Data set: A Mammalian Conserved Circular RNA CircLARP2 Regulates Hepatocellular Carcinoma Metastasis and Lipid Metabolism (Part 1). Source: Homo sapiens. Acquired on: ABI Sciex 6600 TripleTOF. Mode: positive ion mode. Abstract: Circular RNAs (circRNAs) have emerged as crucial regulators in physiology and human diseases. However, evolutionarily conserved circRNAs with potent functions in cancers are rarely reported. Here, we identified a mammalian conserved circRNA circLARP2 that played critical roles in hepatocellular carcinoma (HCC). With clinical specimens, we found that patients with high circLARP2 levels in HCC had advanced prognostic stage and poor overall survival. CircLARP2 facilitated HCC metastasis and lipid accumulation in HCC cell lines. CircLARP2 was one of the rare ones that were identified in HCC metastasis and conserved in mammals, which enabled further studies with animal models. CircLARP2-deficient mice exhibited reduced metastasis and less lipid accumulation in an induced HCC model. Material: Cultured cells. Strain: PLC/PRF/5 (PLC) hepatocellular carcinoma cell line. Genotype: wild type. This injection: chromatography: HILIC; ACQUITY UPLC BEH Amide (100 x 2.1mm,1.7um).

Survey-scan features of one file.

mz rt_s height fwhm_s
1427.052 484 1.1e7 6
808.512 484 6.8e6 10
1358.813 484 3.0e6 6
1531.048 484 2.5e6 7
1508.066 485 3.7e6 9
667.429 485 3.2e6 8
1077.279 485 2.8e6 4
1408.034 487 2.7e7 6
1430.016 487 1.5e7 6
742.477 487 1.4e7 7
794.490 487 8.0e6 7
719.569 487 4.8e6 8
860.607 487 3.8e6 7
788.471 487 3.5e6 9
842.596 487 3.3e6 6
518.492 487 2.8e6 7
1078.259 487 2.1e6 5
831.495 487 2.0e6 10
283.262 487 2.0e6 7
856.461 487 1.9e6 8
880.585 488 7.7e6 9
1420.024 488 2.8e6 6
1216.015 488 2.4e6 7
256.263 488 2.3e6 9
856.508 488 1.8e6 7
794.555 489 2.7e6 8
903.494 491 3.0e6 4
337.273 491 2.1e6 17
1563.042 491 2.0e6 10
876.558 492 1.7e7 6
859.531 492 1.6e7 6
881.513 492 1.4e7 7
834.526 492 1.1e7 11
835.531 492 1.1e7 8
904.585 492 9.5e6 12
676.524 492 8.9e6 10
776.519 492 8.0e6 6
857.512 492 5.3e6 9
808.568 492 5.2e6 10
736.490 492 4.9e6 7
